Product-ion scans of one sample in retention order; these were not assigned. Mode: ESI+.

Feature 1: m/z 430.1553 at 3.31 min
229.0055 5, 237.1029 100, 238.1076 18, 257.0000 50, 258.9985 4, 263.1174 10, 285.0725 9, 382.1760 16, 383.1789 5, 430.1512 4

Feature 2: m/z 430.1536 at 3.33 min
172.0973 4, 237.1028 100, 238.1049 18, 257.0005 14, 263.1179 11, 382.1787 11

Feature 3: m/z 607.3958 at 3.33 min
169.1350 18, 197.1287 58, 198.1319 6, 213.1242 100, 214.1268 12, 296.1979 80, 297.2008 18, 367.2683 12, 395.2657 40, 396.2709 7

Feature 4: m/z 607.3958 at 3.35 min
116.0702 11, 169.1329 27, 197.1298 63, 198.1314 12, 213.1238 96, 214.1279 12, 296.1970 100, 297.1991 11, 367.2718 12, 395.2627 25

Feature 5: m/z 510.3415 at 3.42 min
116.0713 20, 169.1341 65, 170.1381 6, 171.1491 9, 197.1288 100, 199.1447 9, 296.1970 48, 297.2001 5, 365.0379 6

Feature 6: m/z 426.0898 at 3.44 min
120.0813 44, 136.0760 42, 150.0920 43, 151.0986 57, 165.0668 49, 168.1011 14, 182.0640 100, 313.1436 16, 346.1225 41, 347.1241 15

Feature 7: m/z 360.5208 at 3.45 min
122.0578 11, 149.0709 100, 150.0569 12, 150.0725 11, 180.0353 23, 180.0677 11, 181.0730 10, 212.0381 75, 327.1230 30, 328.1256 13

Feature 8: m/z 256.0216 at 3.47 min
151.0173 46, 158.9765 100, 165.0212 41, 166.0287 70, 171.9721 66, 172.9673 43, 173.9689 43, 186.9820 47, 210.9838 80, 212.9803 50

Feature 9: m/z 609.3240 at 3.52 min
197.1284 46, 213.1249 56, 254.1565 18, 296.2004 100, 367.2630 24, 381.2309 20, 607.3777 20

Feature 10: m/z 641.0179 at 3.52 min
454.2197 50, 602.0077 100

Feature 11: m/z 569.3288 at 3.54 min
116.0705 97, 392.5239 100

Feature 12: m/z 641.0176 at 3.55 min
472.8421 95, 520.2186 98, 602.0275 100

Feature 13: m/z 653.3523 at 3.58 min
622.0251 100

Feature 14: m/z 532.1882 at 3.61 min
221.1077 100, 222.1105 19, 247.1229 17, 269.0752 24, 308.1764 58, 309.1785 11, 356.1430 46, 357.1451 9, 484.2097 17, 485.2086 6

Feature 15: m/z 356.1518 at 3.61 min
198.0354 5, 219.0867 6, 221.1086 100, 222.1088 17, 247.1255 15, 248.1275 6

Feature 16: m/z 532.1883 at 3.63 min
114.0920 10, 221.1077 100, 222.1109 20, 247.1225 19, 269.0736 18, 308.1749 47, 309.1793 15, 356.1432 33, 357.1438 12, 484.2076 22

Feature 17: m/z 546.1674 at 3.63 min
221.1073 100, 222.1117 16, 269.0759 29, 276.1503 9, 322.1571 31, 324.1165 23, 480.1748 18, 498.1888 32, 499.1910 7, 528.1438 13

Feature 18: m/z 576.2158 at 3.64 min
221.1075 34, 222.1091 7, 247.1222 10, 269.0725 21, 295.0933 6, 352.2056 58, 353.2005 16, 400.1691 100, 401.1742 34, 402.1680 6

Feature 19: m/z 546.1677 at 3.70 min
221.1080 100, 222.1110 18, 247.1237 14, 269.0746 19, 276.1512 14, 322.1555 34, 324.1173 28, 370.1220 30, 498.1884 32, 499.1897 10

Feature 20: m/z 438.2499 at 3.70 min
72.0818 6, 119.0464 10, 147.0448 100, 148.0490 20, 203.1193 7, 204.1023 67, 205.1048 11, 221.1263 9, 275.1749 13, 292.2039 29

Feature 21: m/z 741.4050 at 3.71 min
523.5856 81, 574.8965 87, 576.8956 100, 621.6436 83

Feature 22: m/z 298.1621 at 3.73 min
120.0800 20, 147.0550 13, 150.0942 15, 240.1166 61, 266.1287 25, 268.1089 100, 269.1082 31, 282.1238 14, 283.1338 68, 298.1577 58

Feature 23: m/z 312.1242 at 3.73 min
70.0657 6, 195.0920 12, 196.0761 12, 198.0390 16, 221.1088 100, 222.1108 15, 228.0503 12, 247.1219 15, 264.1488 31, 265.1536 7

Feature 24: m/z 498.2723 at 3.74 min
145.0273 13, 177.0555 100, 178.0600 12, 234.1102 33, 235.1173 10, 248.1316 12, 304.1997 8, 305.1856 13, 322.2124 31, 323.2185 12

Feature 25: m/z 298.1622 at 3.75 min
84.9608 10, 120.0462 12, 136.0766 21, 151.1024 10, 158.9284 15, 240.1137 42, 241.1180 11, 268.1081 100, 269.1122 11, 283.1306 38

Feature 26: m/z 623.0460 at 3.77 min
331.9547 9, 393.9725 16, 413.9771 15, 415.9734 13, 455.9880 19, 475.9946 24, 477.9897 41, 540.0060 100, 541.0114 13, 558.0193 37

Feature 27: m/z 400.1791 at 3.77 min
158.1158 6, 221.1073 100, 222.1111 16, 247.1252 18, 269.0735 5, 352.2009 9

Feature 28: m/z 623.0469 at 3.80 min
331.9527 6, 393.9723 13, 413.9771 9, 415.9724 10, 455.9862 18, 475.9949 20, 477.9893 36, 540.0056 100, 541.0089 11, 558.0170 33

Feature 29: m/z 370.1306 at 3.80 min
195.0907 4, 196.0735 4, 198.0369 5, 221.1075 100, 222.1115 14, 228.0511 4, 247.1237 13, 322.1534 17, 323.1594 3

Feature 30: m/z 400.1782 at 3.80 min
115.9587 4, 158.1162 4, 196.0784 4, 221.1069 100, 222.1117 26, 247.1229 24, 248.1263 12, 269.0734 5, 352.2033 11, 353.1994 4

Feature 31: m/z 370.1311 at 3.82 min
178.0683 4, 196.0771 4, 198.0384 4, 221.1079 100, 222.1116 19, 247.1229 10, 322.1557 13

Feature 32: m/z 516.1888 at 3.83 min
210.0330 4, 221.1083 11, 253.0799 100, 254.0827 23, 255.0808 5, 279.0948 27, 280.0955 7, 340.1482 56, 341.1524 6

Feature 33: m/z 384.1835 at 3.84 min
158.1184 8, 210.0375 22, 211.0394 7, 221.1075 64, 222.1120 10, 247.1235 20, 253.0793 100, 254.0821 18, 279.0952 32, 280.0989 4

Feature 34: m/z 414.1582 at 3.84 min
172.0970 6, 221.1078 100, 222.1106 16, 247.1237 14, 248.1259 3, 269.0746 4, 366.1806 12

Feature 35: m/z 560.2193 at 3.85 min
158.1167 7, 221.1064 4, 253.0793 90, 254.0829 17, 255.0788 5, 279.0965 21, 280.1017 4, 384.1749 100, 385.1783 27, 386.1767 4

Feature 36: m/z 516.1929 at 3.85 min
210.0406 5, 221.1089 15, 253.0795 100, 254.0835 28, 255.0781 10, 279.0961 22, 280.0965 3, 340.1474 49, 341.1522 16

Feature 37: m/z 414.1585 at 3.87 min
172.0971 5, 221.1077 100, 222.1109 16, 247.1234 17, 269.0738 3, 366.1816 8

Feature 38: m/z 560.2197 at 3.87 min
158.1185 7, 221.1065 4, 253.0797 92, 254.0840 16, 255.0750 6, 279.0954 13, 384.1736 100, 385.1767 25, 386.1740 8

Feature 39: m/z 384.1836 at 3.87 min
132.1035 6, 158.1170 8, 210.0363 24, 221.1089 54, 222.1106 5, 247.1214 9, 253.0807 100, 254.0822 16, 279.0958 13, 384.1779 8

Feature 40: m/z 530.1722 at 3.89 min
210.0382 18, 221.1089 11, 253.0811 100, 254.0833 25, 255.0796 7, 279.0940 20, 280.0981 4, 308.1232 8, 354.1293 28, 512.1477 10

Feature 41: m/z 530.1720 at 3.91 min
210.0379 11, 221.1083 16, 253.0801 100, 254.0828 16, 255.0753 6, 279.0963 9, 308.1221 4, 323.1039 3, 324.1042 3, 354.1293 9

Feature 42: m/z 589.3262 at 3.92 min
314.1099 53, 371.0945 100, 433.2428 53, 495.9970 62, 510.3206 56, 557.9498 56, 586.8127 100, 587.0461 59

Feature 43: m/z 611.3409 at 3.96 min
177.1078 26, 301.1145 35, 481.2670 25, 500.3223 27, 608.3239 100, 608.8184 33, 609.8204 57

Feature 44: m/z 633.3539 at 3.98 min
510.9829 21, 514.8188 21, 546.8110 21, 622.0260 43, 630.3278 82, 630.8323 100

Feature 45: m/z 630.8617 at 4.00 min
89.0637 47, 133.0868 66, 622.0388 100

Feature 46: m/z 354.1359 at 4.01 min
209.0301 11, 210.0375 100, 211.0417 14, 212.0319 6, 221.1088 43, 222.1125 9, 247.1225 8, 253.0805 49, 254.0831 7, 279.0953 15

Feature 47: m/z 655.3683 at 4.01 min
133.0938 22, 279.1107 19, 437.2282 19, 583.1952 18, 598.3359 25, 652.3480 100, 653.3431 32

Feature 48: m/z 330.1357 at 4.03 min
93.0703 17, 120.0814 51, 134.0482 16, 136.0766 26, 149.0710 51, 150.0908 40, 151.0996 16, 166.0331 12, 182.0635 100, 183.0654 13

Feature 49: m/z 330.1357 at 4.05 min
93.0695 18, 120.0814 50, 134.0486 15, 136.0766 38, 149.0719 62, 150.0919 39, 151.0997 16, 166.0314 10, 182.0638 100, 183.0666 13

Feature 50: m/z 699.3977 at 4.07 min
133.0901 22, 570.9092 16, 617.3942 23, 622.0208 22, 644.0141 100, 696.3627 37, 696.8775 20, 697.3651 18

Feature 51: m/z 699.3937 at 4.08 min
147.0444 20, 177.1135 30, 491.9431 24, 644.0133 100, 696.3691 58, 696.8796 25

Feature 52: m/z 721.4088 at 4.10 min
89.0604 64, 133.0821 70, 351.9320 53, 517.7473 49, 573.8975 44, 601.8774 49, 644.0097 51, 718.3834 85, 719.3857 100

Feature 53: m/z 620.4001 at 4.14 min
331.9519 7, 393.9718 14, 413.9781 8, 415.9711 15, 455.9899 14, 475.9947 18, 477.9893 28, 540.0051 100, 541.0068 8, 558.0179 32

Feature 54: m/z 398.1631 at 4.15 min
115.9635 7, 172.0968 17, 210.0392 19, 221.1082 42, 247.1238 7, 253.0792 100, 254.0818 9, 279.0971 16, 280.0993 8, 398.1572 9

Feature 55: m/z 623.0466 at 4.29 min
393.9730 20, 413.9768 13, 415.9743 14, 455.9890 14, 457.9799 7, 475.9930 21, 477.9894 34, 540.0065 100, 541.0097 11, 558.0157 40

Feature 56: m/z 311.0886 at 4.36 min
92.0497 40, 108.0449 66, 141.0539 9, 154.0623 17, 156.0117 28, 156.0770 100, 157.0798 8, 173.0589 12, 230.0802 7, 245.1039 9

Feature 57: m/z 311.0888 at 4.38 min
92.0499 44, 108.0447 77, 141.0538 9, 154.0620 18, 156.0119 24, 156.0772 100, 157.0795 8, 173.0582 14, 218.0234 6, 245.1039 7

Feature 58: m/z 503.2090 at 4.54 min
85.0294 10, 145.0498 11, 263.0626 10, 272.0669 12, 353.0930 8, 399.1701 18, 399.6712 11, 422.1700 100, 422.6717 52, 423.1702 15

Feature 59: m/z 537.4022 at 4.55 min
84.0805 29, 129.1008 27, 130.0873 28, 147.1121 36, 337.2515 66, 483.3569 100, 484.3640 57, 501.3706 54, 502.3677 30, 519.3750 68

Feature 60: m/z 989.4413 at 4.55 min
644.0063 82, 657.2097 100

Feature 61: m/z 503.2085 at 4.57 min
97.0291 13, 191.0375 10, 263.0603 22, 272.0657 16, 399.1646 26, 422.1698 100, 422.6712 52, 423.1700 22, 423.6693 11, 431.1694 12

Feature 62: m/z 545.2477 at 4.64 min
146.0343 5, 338.1569 5, 350.1865 5, 368.1861 6, 369.2039 100, 370.2061 18, 381.9062 6

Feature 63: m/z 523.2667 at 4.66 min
141.0175 26, 209.1198 50, 223.1316 16, 233.1199 17, 255.1401 16, 273.1507 11, 287.1638 18, 311.2029 31, 329.2115 100, 330.2162 24

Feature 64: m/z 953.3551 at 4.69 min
299.1396 33, 300.1433 9, 303.1330 12, 304.1382 7, 475.1715 100, 476.1739 30, 477.1810 6, 479.1829 5, 601.2571 7, 644.0026 4

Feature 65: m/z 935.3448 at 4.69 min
475.1774 8, 583.2515 100, 584.2609 32, 644.0057 8, 645.0132 6, 759.2868 56, 760.2877 36, 761.2977 20, 762.3157 5

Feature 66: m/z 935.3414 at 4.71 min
297.1276 4, 583.2567 100, 584.2584 41, 585.2619 7, 759.2886 60, 760.2928 28, 761.2935 5

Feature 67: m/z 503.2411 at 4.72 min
99.0023 5, 162.1161 5, 271.1286 9, 311.2012 9, 315.0780 5, 320.1133 10, 327.1979 100, 328.1978 48, 329.2117 10, 331.2210 5

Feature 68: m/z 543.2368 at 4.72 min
280.9459 5, 329.2131 6, 335.2637 6, 344.9055 5, 367.1906 100, 368.1910 11, 369.2079 17

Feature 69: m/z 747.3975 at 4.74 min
129.0535 6, 145.1009 3, 337.2567 8, 355.2641 100, 356.2648 26, 357.2668 5, 373.2751 64, 374.2767 23, 460.1045 4

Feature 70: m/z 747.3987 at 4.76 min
129.0530 4, 355.2640 100, 356.2671 26, 373.2731 38, 374.2787 10, 622.0301 3, 644.0051 3

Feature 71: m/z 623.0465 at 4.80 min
393.9714 22, 413.9773 10, 415.9725 15, 455.9861 14, 457.9865 7, 475.9963 25, 477.9899 38, 540.0067 100, 541.0101 16, 558.0167 34

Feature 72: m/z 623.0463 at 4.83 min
331.9554 8, 393.9722 18, 413.9762 9, 415.9731 12, 455.9887 12, 475.9943 19, 477.9907 32, 540.0065 100, 541.0122 12, 558.0172 25

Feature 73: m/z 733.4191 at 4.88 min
85.0295 5, 145.0523 6, 163.0607 11, 246.1609 7, 355.2645 100, 356.2661 24, 357.2686 6, 373.2758 88, 374.2766 20, 391.2787 7

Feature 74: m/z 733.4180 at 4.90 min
145.0500 4, 163.0597 6, 245.1496 5, 355.2634 100, 356.2680 20, 357.2685 6, 373.2736 60, 374.2784 11, 375.2812 4, 391.2838 4

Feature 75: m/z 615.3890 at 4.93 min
129.0916 9, 215.1767 9, 227.1827 8, 253.1979 9, 349.2943 11, 367.2992 7, 385.3094 100, 386.3155 16, 403.3228 17, 404.3198 8

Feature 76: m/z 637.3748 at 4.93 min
461.3224 100, 462.3256 33, 479.3366 12, 602.0173 4

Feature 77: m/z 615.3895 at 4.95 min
129.0949 14, 253.1972 20, 255.2078 10, 281.2225 8, 349.2891 7, 367.2998 15, 385.3104 100, 386.3168 23, 403.3257 21, 404.3274 8

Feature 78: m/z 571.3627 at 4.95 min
245.1523 6, 259.1678 5, 287.1991 3, 337.2448 3, 355.2649 100, 356.2685 31, 373.2748 22

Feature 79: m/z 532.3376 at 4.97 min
142.0492 58, 359.2585 44, 392.2521 30, 413.2664 46, 414.2797 37, 470.3279 100, 488.2937 30, 514.3152 66

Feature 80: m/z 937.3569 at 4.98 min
80.9349 4, 299.1413 69, 475.1710 100, 476.1739 42, 477.1748 6, 583.2634 5, 584.2719 4, 761.3107 5, 812.1193 4, 935.3307 6

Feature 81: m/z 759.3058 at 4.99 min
297.1247 15, 298.1286 4, 583.2553 100, 584.2568 36, 585.2661 7

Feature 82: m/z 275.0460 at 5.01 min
89.0390 3, 91.0552 4, 122.9997 16, 124.0056 4, 124.9961 4, 128.0624 9, 129.0700 11, 158.9765 100, 159.9802 8, 160.9735 58

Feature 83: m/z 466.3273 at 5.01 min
158.0818 22, 199.1478 29, 209.1324 37, 213.1641 39, 227.1429 29, 227.1782 23, 319.2405 43, 320.2487 23, 337.2530 100, 412.2844 74

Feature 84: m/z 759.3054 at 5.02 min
140.0697 7, 275.0433 13, 276.0567 5, 297.1224 10, 299.1460 5, 423.1378 6, 583.2554 100, 584.2580 53, 585.2646 12, 741.2769 6

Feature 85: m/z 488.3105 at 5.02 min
99.9882 17, 255.1460 18, 299.1505 16, 311.2013 25, 393.2528 18, 413.2649 100, 443.2153 29, 461.2192 17, 470.2862 55, 471.2957 25

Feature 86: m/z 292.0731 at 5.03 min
128.0629 7, 129.0703 19, 158.9765 100, 159.9805 5, 160.9735 50

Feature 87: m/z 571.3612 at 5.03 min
241.1998 4, 245.1569 4, 337.2545 7, 355.2636 100, 356.2676 34, 357.2658 5, 373.2742 20, 374.2776 4, 510.2869 3, 526.2519 3

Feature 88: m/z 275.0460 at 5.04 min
89.0386 5, 91.0556 3, 122.9995 10, 124.0070 4, 128.0621 8, 129.0699 10, 158.9767 100, 159.9799 6, 160.9736 59, 161.9762 3

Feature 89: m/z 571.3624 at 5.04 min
99.9886 8, 131.0884 9, 199.1459 8, 254.1994 7, 355.2627 100, 356.2651 37, 373.2770 25, 532.3040 9, 535.3167 8, 568.3334 9

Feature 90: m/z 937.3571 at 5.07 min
299.1398 41, 300.1414 8, 475.1711 100, 476.1754 26, 477.1803 4

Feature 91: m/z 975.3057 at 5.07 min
623.2219 17, 624.2261 9, 629.2381 3, 641.2286 100, 642.2296 35, 643.2360 10, 665.2327 4, 799.2466 3

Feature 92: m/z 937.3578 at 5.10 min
299.1386 38, 300.1451 5, 475.1724 100, 476.1753 20, 761.2974 7

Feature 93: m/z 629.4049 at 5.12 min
307.2440 13, 308.2524 11, 325.2530 68, 326.2575 12, 343.2657 35, 381.3154 70, 399.3264 100, 400.3302 31, 417.3368 37, 557.3452 14

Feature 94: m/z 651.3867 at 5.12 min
472.8347 3, 475.3378 100, 476.3439 34, 477.3547 4, 493.3517 5

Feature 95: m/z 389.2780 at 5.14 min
133.1024 57, 143.0860 66, 145.1012 44, 147.1174 48, 157.1018 70, 185.1338 47, 197.1330 46, 209.1331 47, 335.2382 96, 353.2473 100

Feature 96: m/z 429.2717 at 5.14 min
85.0664 29, 105.0699 39, 145.1014 29, 185.1310 29, 193.1191 29, 232.8850 26, 259.1716 30, 353.2468 68, 409.2014 100, 427.2194 81

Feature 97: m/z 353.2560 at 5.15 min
143.0854 100, 145.1018 78, 157.1007 56, 169.1030 56, 183.1165 66, 196.1261 41, 197.1322 41, 199.1501 43, 209.1329 45, 235.1482 54

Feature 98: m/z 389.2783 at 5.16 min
105.0710 72, 119.0865 59, 133.1013 74, 145.1017 76, 157.1017 65, 159.1164 51, 169.1019 53, 183.1173 59, 335.2377 87, 353.2481 100

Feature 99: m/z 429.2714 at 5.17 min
157.1036 63, 197.1313 47, 259.1776 48, 270.1982 56, 317.2272 85, 330.0685 54, 335.2368 87, 353.2494 60, 409.2054 100, 427.2176 64

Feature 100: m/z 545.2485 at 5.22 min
109.1015 5, 199.0222 6, 369.2035 100, 370.2091 18

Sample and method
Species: Homo sapiens
Mass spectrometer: maXis
Preparation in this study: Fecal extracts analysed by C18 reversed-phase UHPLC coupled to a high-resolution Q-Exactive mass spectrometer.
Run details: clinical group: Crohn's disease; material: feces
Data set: IBD Severity Part 2 Human Samples
Keywords: Human, IBD, Fecal, Serum
